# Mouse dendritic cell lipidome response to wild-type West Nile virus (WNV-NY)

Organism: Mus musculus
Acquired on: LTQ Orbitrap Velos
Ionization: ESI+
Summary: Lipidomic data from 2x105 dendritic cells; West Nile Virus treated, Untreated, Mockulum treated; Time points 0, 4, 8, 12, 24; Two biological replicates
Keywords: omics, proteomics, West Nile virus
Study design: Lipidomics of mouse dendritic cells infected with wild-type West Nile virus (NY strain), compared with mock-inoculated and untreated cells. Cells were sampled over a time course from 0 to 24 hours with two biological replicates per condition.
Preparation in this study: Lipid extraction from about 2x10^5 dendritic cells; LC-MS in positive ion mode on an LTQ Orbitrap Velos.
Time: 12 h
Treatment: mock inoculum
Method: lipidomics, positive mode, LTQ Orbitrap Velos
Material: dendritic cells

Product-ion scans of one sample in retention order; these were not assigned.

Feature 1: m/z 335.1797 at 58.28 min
213.1680 : 94
215.1667 : 72
223.0907 : 212
243.1685 : 429
271.2218 : 386
277.1569 : 82
279.1291 : 999
281.1881 : 75
317.3051 : 59

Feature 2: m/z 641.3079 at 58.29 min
195.0143 : 56
267.2285 : 435
340.0119 : 167
622.7499 : 122
624.1743 : 999

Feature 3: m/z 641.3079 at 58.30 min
195.0165 : 97
267.2358 : 657
339.9494 : 291
451.3706 : 54
508.4678 : 40
564.5917 : 52
585.3892 : 46
622.6265 : 134
623.7126 : 471
624.3557 : 999

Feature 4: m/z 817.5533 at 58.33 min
163.1131 : 145
184.0747 : 98
219.1759 : 999
336.1935 : 105

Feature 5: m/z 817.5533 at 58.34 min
219.1103 : 255
470.2356 : 226
526.2253 : 284
576.2639 : 68
582.2828 : 130
632.2797 : 353
688.3629 : 999
744.4520 : 130
772.4540 : 271
800.6273 : 42

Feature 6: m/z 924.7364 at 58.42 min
488.3699 : 260
611.5681 : 41
706.5087 : 999
707.4067 : 74
792.3625 : 50
906.4861 : 41
907.1362 : 44

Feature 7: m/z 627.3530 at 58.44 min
269.3039 : 56
339.3326 : 73
340.3175 : 49
341.3255 : 999
342.3246 : 299
343.3180 : 69
345.3413 : 133
571.4024 : 51
609.7297 : 71
610.6631 : 41

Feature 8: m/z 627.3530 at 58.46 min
265.1739 : 63
269.1756 : 48
339.3773 : 60
340.3114 : 52
341.2760 : 999
342.3097 : 253
343.2787 : 71
345.2021 : 144
571.4639 : 50
610.5862 : 40

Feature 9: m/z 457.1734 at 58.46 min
345.0468 : 504
401.1096 : 999
457.1727 : 682

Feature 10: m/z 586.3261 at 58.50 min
301.3393 : 160
302.2695 : 211
474.5595 : 145
488.2756 : 245
514.6588 : 197
530.4286 : 999
540.5209 : 143
567.7968 : 142
568.5331 : 936
569.5667 : 512

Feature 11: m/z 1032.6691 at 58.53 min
448.0288 : 816
522.6569 : 482
598.3258 : 721
747.7850 : 712
777.5388 : 480
846.3065 : 915
886.5763 : 557
976.3309 : 585
1014.9216 : 999
1015.7352 : 476

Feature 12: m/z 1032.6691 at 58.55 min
327.9153 : 465
422.2203 : 551
448.0969 : 999
468.3406 : 482
589.5442 : 503
774.6045 : 506
918.7286 : 470
976.3859 : 715
1014.7422 : 887
1016.0797 : 752

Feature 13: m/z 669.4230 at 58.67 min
277.3487 : 100
295.3555 : 927
340.0481 : 341
611.4672 : 195
624.4880 : 62
651.7020 : 249
652.3564 : 999

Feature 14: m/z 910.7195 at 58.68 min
283.0000 : 813
601.1511 : 159
628.5811 : 293
649.6996 : 211
650.5475 : 999
652.0362 : 110
679.5128 : 122
706.0826 : 149
854.5187 : 270
868.2344 : 102

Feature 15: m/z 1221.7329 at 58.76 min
443.1830 : 57
499.2435 : 999
555.3057 : 596
611.3689 : 110

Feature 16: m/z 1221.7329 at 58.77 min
499.2588 : 313
555.2806 : 310
611.3503 : 999

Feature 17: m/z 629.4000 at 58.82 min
341.2930 : 999
342.2915 : 608
343.3785 : 196
345.3138 : 267
346.2594 : 300
377.3292 : 283
390.3304 : 137
594.6542 : 143
611.4441 : 825
612.5774 : 695

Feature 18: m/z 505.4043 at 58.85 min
239.2975 : 128
249.2076 : 123
309.3600 : 189
405.3946 : 203
433.4829 : 636
449.4595 : 163
450.1814 : 135
451.4261 : 182
486.9009 : 214
488.5201 : 999

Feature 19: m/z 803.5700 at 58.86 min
184.0211 : 75
203.1405 : 48
204.1460 : 48
219.1131 : 999
220.1113 : 687
221.1187 : 246
729.5469 : 97
730.4536 : 174
785.5400 : 181
786.4907 : 514

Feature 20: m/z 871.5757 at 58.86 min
95.0869 : 96
97.1018 : 89
184.0744 : 488
191.1445 : 125
261.0409 : 121
287.2402 : 105
343.2590 : 94
443.1638 : 86
499.2191 : 102
611.5447 : 999

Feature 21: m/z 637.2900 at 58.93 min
313.1097 : 50
369.1780 : 113
371.0551 : 333
393.1050 : 77
449.1598 : 748
450.1567 : 41
525.2178 : 119
581.3119 : 999

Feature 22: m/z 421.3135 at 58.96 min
156.1951 : 167
309.2780 : 44
365.2878 : 793
385.4100 : 245
403.4155 : 999
404.4259 : 74

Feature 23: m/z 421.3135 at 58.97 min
156.1149 : 25
157.1593 : 11
309.1777 : 8
365.2326 : 121
366.2050 : 9
385.3054 : 44
386.3730 : 8
403.3806 : 154
404.3733 : 22
421.3152 : 999

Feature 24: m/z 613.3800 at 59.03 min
97.1019 : 46
445.1857 : 67
499.2483 : 57
500.2468 : 487
501.2499 : 999
556.3113 : 138
557.3130 : 582
613.3776 : 127

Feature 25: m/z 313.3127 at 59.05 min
95.0863 : 560
97.1020 : 613
103.0762 : 999
109.1020 : 321
117.0918 : 448
121.1020 : 294
125.0970 : 314
135.1178 : 357
149.1335 : 287
313.3094 : 651

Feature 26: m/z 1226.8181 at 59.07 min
743.3856 : 711
837.3925 : 630
897.7109 : 999
911.5459 : 497
967.6992 : 531
1005.7018 : 799
1023.7028 : 727
1061.5880 : 942
1079.6431 : 772
1163.9077 : 760

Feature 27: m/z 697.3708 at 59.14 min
305.3620 : 205
311.3341 : 54
323.2949 : 999
340.1160 : 245
655.2642 : 56
678.6539 : 65
679.6964 : 326
680.4816 : 754

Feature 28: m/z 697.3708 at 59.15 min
305.3145 : 190
311.3613 : 46
323.2890 : 999
340.0238 : 255
641.4512 : 51
679.6918 : 248
680.3669 : 755

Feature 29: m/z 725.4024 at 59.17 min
333.3042 : 243
339.9449 : 289
351.3055 : 877
361.3374 : 264
362.2674 : 382
364.2101 : 999
365.2260 : 986
666.4562 : 134
707.6836 : 469
708.4464 : 538

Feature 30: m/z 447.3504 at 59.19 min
85.1069 : 267
99.0739 : 250
141.0939 : 736
148.9852 : 57
287.8776 : 51
289.1138 : 999
307.1396 : 372
431.2310 : 46

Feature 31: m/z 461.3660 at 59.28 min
85.0696 : 275
113.1185 : 45
141.0613 : 592
148.9666 : 102
155.1366 : 423
289.1117 : 999
303.0851 : 869
307.2427 : 333
321.2897 : 236
443.5222 : 98

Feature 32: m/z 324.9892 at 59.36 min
123.1072 : 298
141.0978 : 105
169.2038 : 181
253.2915 : 441
254.2385 : 265
271.2826 : 756
289.2960 : 183
297.1294 : 134
307.2264 : 999
308.2686 : 271

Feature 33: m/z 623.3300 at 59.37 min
361.0909 : 161
417.1079 : 999
567.2639 : 48

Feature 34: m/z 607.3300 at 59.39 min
279.1165 : 168
280.1199 : 200
281.1222 : 93
297.1271 : 27
298.1308 : 36
336.1831 : 32
494.1978 : 28
495.2028 : 30
551.2639 : 35
607.3261 : 999

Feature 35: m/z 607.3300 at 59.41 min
241.0658 : 378
279.1335 : 997
280.1305 : 999
297.1398 : 351
298.1183 : 391
336.2258 : 505
494.2530 : 768
495.2343 : 506
550.3438 : 800
551.3622 : 853

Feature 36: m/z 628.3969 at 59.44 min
203.1081 : 66
269.2562 : 68
339.2659 : 213
340.3366 : 197
341.2681 : 999
342.3466 : 691
343.2180 : 68
593.5563 : 81
610.6969 : 101
611.5895 : 227

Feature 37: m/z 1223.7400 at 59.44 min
443.1861 : 42
499.2418 : 714
500.2457 : 999
501.2498 : 302
555.3058 : 406
556.3105 : 595
557.3141 : 265
611.3672 : 70
612.3718 : 158
613.3774 : 79

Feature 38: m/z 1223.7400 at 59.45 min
499.2268 : 237
500.2473 : 257
501.2722 : 90
555.3162 : 174
556.3336 : 291
557.3009 : 97
611.3910 : 508
612.3862 : 999
613.3773 : 452

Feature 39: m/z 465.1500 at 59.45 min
347.4016 : 131
357.3987 : 151
375.3936 : 769
393.4154 : 695
411.4814 : 42
447.9925 : 999

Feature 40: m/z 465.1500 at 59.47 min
347.3544 : 142
357.3576 : 174
375.3839 : 858
393.4059 : 691
411.4422 : 54
447.3687 : 268
448.1370 : 999

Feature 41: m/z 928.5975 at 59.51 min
173.0972 : 383
181.0275 : 127
201.0927 : 305
233.1192 : 115
369.1856 : 999
370.1891 : 624
499.2332 : 182
638.3109 : 149
784.3448 : 184
840.4146 : 366

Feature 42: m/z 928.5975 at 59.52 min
369.1932 : 393
370.1627 : 244
638.4419 : 117
728.4093 : 102
783.6097 : 88
784.4823 : 423
816.5210 : 80
840.3573 : 999
872.4832 : 312
896.5549 : 210

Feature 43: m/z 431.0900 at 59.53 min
341.0483 : 184
342.0089 : 198
343.0107 : 999

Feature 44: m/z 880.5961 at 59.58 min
184.0122 : 999
492.3386 : 120
611.3701 : 692
625.5315 : 193
674.4467 : 96
821.3927 : 77
824.5590 : 356
848.6820 : 81
862.5873 : 190
863.5979 : 149

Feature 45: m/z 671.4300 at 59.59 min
184.0653 : 43
295.3470 : 64
385.3419 : 51
611.3958 : 150
612.3875 : 999
613.4154 : 64
652.8720 : 52
653.6228 : 131
654.4085 : 185

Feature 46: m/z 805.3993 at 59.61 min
116.9689 : 370
125.0008 : 56
184.0748 : 999
185.0785 : 67
195.0376 : 565

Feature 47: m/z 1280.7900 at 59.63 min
387.2852 : 238
465.3669 : 326
642.5548 : 230
675.2699 : 509
676.3993 : 999
866.7965 : 301
896.1877 : 136
922.6970 : 216
1245.3933 : 212
1263.0061 : 374

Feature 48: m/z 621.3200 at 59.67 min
215.1446 : 82
223.0536 : 63
271.2078 : 192
279.1166 : 168
335.1798 : 212
433.1577 : 84
453.1266 : 103
509.1893 : 420
565.2525 : 122
621.3149 : 999

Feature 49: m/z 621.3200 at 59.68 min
241.1834 : 83
271.2295 : 158
279.1013 : 56
335.2133 : 188
433.1872 : 115
453.1467 : 42
509.2222 : 427
565.2577 : 999

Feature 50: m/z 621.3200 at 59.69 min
241.1612 : 77
271.2032 : 134
279.0791 : 55
335.1315 : 183
433.1409 : 109
453.1159 : 44
509.1910 : 416
565.2584 : 999

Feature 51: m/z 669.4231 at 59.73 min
277.3304 : 106
295.2541 : 676
339.9668 : 185
488.6602 : 57
611.4291 : 339
615.1542 : 63
651.6068 : 259
652.2667 : 999
652.9758 : 61

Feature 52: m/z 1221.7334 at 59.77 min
443.1819 : 72
499.2437 : 999
555.3063 : 719
611.3694 : 192

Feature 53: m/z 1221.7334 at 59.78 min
499.2469 : 282
555.2924 : 299
611.3442 : 999

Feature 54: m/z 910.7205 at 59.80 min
184.0741 : 61
265.0094 : 54
283.0210 : 999
284.0247 : 160
341.3063 : 40
628.5416 : 132
650.5228 : 123

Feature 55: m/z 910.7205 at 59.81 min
282.9559 : 164
628.5597 : 99
649.6035 : 149
650.5204 : 999

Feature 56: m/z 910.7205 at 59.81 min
283.0253 : 159
283.9496 : 40
628.5997 : 68
649.5747 : 215
650.6488 : 999

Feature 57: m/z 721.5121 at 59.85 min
184.0145 : 999
185.0755 : 170
355.4258 : 58
360.1740 : 88
363.2087 : 102
437.4469 : 64
486.4451 : 51
580.7322 : 109
609.3827 : 44
703.6620 : 155

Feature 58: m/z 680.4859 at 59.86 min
184.0750 : 228
219.1772 : 252
294.1625 : 183
369.1839 : 999
433.1584 : 381
443.1614 : 238
550.3182 : 167
606.3764 : 299
624.2894 : 749
662.4449 : 221

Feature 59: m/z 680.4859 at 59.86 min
219.2093 : 92
369.1850 : 249
433.1884 : 221
582.4272 : 99
612.5095 : 77
621.4933 : 117
624.3991 : 464
651.3920 : 358
662.4982 : 999
663.6284 : 152

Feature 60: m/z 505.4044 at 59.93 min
235.0666 : 82
281.3262 : 152
282.2028 : 135
415.4016 : 52
433.4427 : 371
451.4415 : 48
462.4347 : 50
477.5580 : 75
487.5056 : 999
488.4024 : 454
